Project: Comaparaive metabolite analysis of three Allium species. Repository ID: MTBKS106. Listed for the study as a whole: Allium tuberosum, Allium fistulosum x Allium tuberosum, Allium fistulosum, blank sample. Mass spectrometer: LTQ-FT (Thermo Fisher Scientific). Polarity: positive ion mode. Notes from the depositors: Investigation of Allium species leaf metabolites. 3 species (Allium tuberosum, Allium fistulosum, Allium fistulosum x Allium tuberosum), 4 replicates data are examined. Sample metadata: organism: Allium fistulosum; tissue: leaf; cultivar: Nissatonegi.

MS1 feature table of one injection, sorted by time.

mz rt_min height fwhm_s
1210.710 49.80 1.7e4 12
1140.699 49.80 1.3e4 25
704.199 49.80 1.3e4 30
667.192 49.80 1.2e4 45
679.368 49.83 4.1e4 12
569.192 49.83 1.2e4 34
610.214 49.86 1.2e4 27
280.249 49.86 1.1e4 10
712.465 49.89 3.1e4 10
380.037 49.89 2.5e4 9
695.343 49.89 2.4e4 10
553.361 49.89 2.3e4 132
712.538 49.92 2.0e4 24
554.186 49.92 1.8e4 38
695.439 49.92 1.7e4 9
611.159 49.95 2.5e4 72
614.166 49.95 2.1e4 43
613.176 49.95 1.5e4 16
378.023 49.95 1.4e4 58
376.043 49.98 6.2e4 19
594.158 49.98 2.7e4 59
792.247 49.98 2.2e4 18
1040.486 49.98 1.7e4 27
811.441 49.98 1.4e4 36
1142.664 49.98 1.3e4 16
540.605 49.98 1.2e4 29
686.189 50.01 2.7e4 157
520.146 50.01 1.8e4 51
1021.220 50.01 1.1e4 11
850.235 50.01 1.1e4 43
463.125 50.04 8.5e4 60
701.400 50.04 1.8e4 55
539.139 50.04 1.6e4 59
1125.729 50.04 1.5e4 14
704.225 50.04 1.3e4 16
641.273 50.04 1.2e4 31
642.200 50.04 1.1e4 22
924.251 50.04 1.1e4 27
685.175 50.04 1.0e4 36
616.409 50.07 2.2e4 29
810.453 50.07 1.7e4 57
625.277 50.07 1.6e4 18
570.828 50.10 2.1e4 24
630.183 50.10 1.2e4 20
810.938 50.13 3.2e4 47
519.132 50.13 2.2e4 84
500.983 50.13 2.1e4 9
541.283 50.13 1.7e4 22
593.149 50.13 1.2e4 46
376.031 50.16 5.2e4 9
941.287 50.16 1.5e4 53
615.406 50.19 4.9e4 36
610.244 50.19 1.1e4 33
540.940 50.22 1.6e4 9
703.200 50.22 1.4e4 18
553.263 50.25 2.8e4 34
892.235 50.25 1.9e4 24
377.046 50.25 1.5e4 36
520.139 50.28 4.0e4 146
1139.693 50.28 1.5e4 24
547.085 50.28 1.2e4 13
619.439 50.31 8.3e4 11
811.405 50.31 3.0e4 31
812.423 50.31 1.9e4 37
557.174 50.31 1.6e4 11
619.428 50.31 1.6e4 9
380.021 50.31 1.1e4 22
755.243 50.31 1.1e4 15
1021.222 50.31 1.1e4 18
378.048 50.31 1.0e4 11
891.234 50.35 2.8e4 33
280.249 50.35 1.8e4 9
967.300 50.35 1.4e4 41
642.201 50.35 1.3e4 20
615.395 50.35 1.3e4 24
817.214 50.35 1.3e4 25
925.252 50.35 1.2e4 11
685.190 50.38 5.2e4 358
1111.634 50.38 2.0e4 28
924.300 50.41 1.3e4 22
810.373 50.44 2.8e4 61
1209.708 50.47 2.3e4 26
627.380 50.47 1.7e4 47
376.043 50.50 6.4e4 14
463.138 50.50 4.6e4 20
725.522 50.50 3.2e4 18
464.125 50.50 2.1e4 42
1140.625 50.50 2.0e4 56
703.231 50.50 1.2e4 26
904.604 50.52 5.7e4 29
668.178 50.52 4.7e4 245
380.038 50.52 2.4e4 27
1110.631 50.52 2.3e4 20
563.469 50.56 3.6e4 28
601.417 50.56 3.1e4 15
600.421 50.56 2.8e4 22
810.955 50.56 1.2e4 71
904.581 50.56 1.1e4 22
1109.665 50.59 1.2e4 9
1253.703 50.62 1.8e4 18
599.401 50.62 1.4e4 34
667.192 50.62 1.3e4 20
378.029 50.65 4.6e4 24
705.212 50.71 2.9e4 63
628.207 50.71 2.4e4 17
642.199 50.71 1.3e4 15
1495.669 50.74 1.6e4 13
613.176 50.74 1.2e4 23
924.250 50.77 1.5e4 31
382.030 50.80 3.7e4 69
1123.720 50.80 3.4e4 19
702.230 50.80 2.3e4 36
610.245 50.80 1.2e4 31
380.043 50.80 1.2e4 19
610.296 50.84 4.1e4 80
521.137 50.84 3.3e4 195
557.174 50.84 2.2e4 33
703.201 50.84 1.9e4 35
614.487 50.84 1.5e4 25
1140.700 50.84 1.3e4 15
1272.693 50.84 1.1e4 25
376.032 50.87 5.8e4 10
928.271 50.87 2.0e4 37
1072.315 50.87 1.8e4 25
553.598 50.87 1.8e4 27
377.047 50.87 1.3e4 21
309.998 50.90 4.8e4 43
612.156 50.90 1.5e4 34
593.160 50.93 6.1e4 359
630.204 50.93 2.4e4 33
311.995 50.93 2.1e4 23
1127.313 50.93 1.8e4 19
569.192 50.93 1.6e4 39
798.166 50.93 1.3e4 17
613.157 50.93 1.1e4 21
371.102 50.96 3.9e4 89
811.441 50.96 1.3e4 41
541.283 51.00 2.2e4 23
271.188 51.00 1.2e4 18
776.220 51.03 2.6e4 33
850.236 51.03 1.6e4 101
464.131 51.03 1.2e4 23
583.417 51.06 4.5e4 14
927.273 51.06 4.4e4 151
555.184 51.06 3.2e4 70
963.257 51.06 3.1e4 146
889.216 51.06 1.5e4 6
376.050 51.06 1.3e4 27
380.043 51.06 1.2e4 18
381.036 51.10 5.2e4 14
553.263 51.10 3.2e4 64
311.995 51.10 2.1e4 39
609.314 51.10 2.0e4 21
924.301 51.10 1.7e4 25
811.905 51.10 1.7e4 27
925.252 51.10 1.6e4 37
704.198 51.10 1.5e4 46
309.998 51.13 4.9e4 31
1123.720 51.13 4.8e4 20
628.185 51.13 3.9e4 156
1253.539 51.13 3.2e4 80
1039.494 51.13 1.9e4 39
663.456 51.13 1.6e4 67
625.278 51.13 1.4e4 31
890.239 51.16 4.1e4 192
732.549 51.16 3.5e4 18
1119.734 51.16 2.0e4 12
816.218 51.16 1.9e4 80
628.219 51.16 1.9e4 115
556.166 51.16 1.6e4 23
1124.761 51.16 1.5e4 14
872.186 51.16 1.5e4 37
964.258 51.19 2.3e4 86
627.380 51.19 2.0e4 99
1341.850 51.19 1.5e4 22
716.217 51.19 1.3e4 41
741.198 51.22 6.6e4 355
967.300 51.22 1.7e4 20
266.233 51.22 1.6e4 47
829.262 51.22 1.4e4 16
236.178 51.22 1.2e4 31
613.177 51.22 1.1e4 25
777.255 51.22 1.0e4 16
618.432 51.26 5.0e4 27
818.918 51.26 1.5e4 16
670.175 51.26 1.4e4 55
667.166 51.26 1.3e4 22
599.401 51.26 1.1e4 14
617.423 51.29 5.9e4 16
519.133 51.29 2.5e4 43
1176.704 51.29 2.1e4 23
744.196 51.29 1.2e4 20
642.225 51.29 1.2e4 27
601.428 51.32 4.5e4 22
793.248 51.36 1.4e4 20
1021.223 51.39 1.5e4 39
890.214 51.39 1.2e4 27
614.167 51.39 1.2e4 14
576.107 51.42 1.4e4 14
866.269 51.42 1.2e4 16
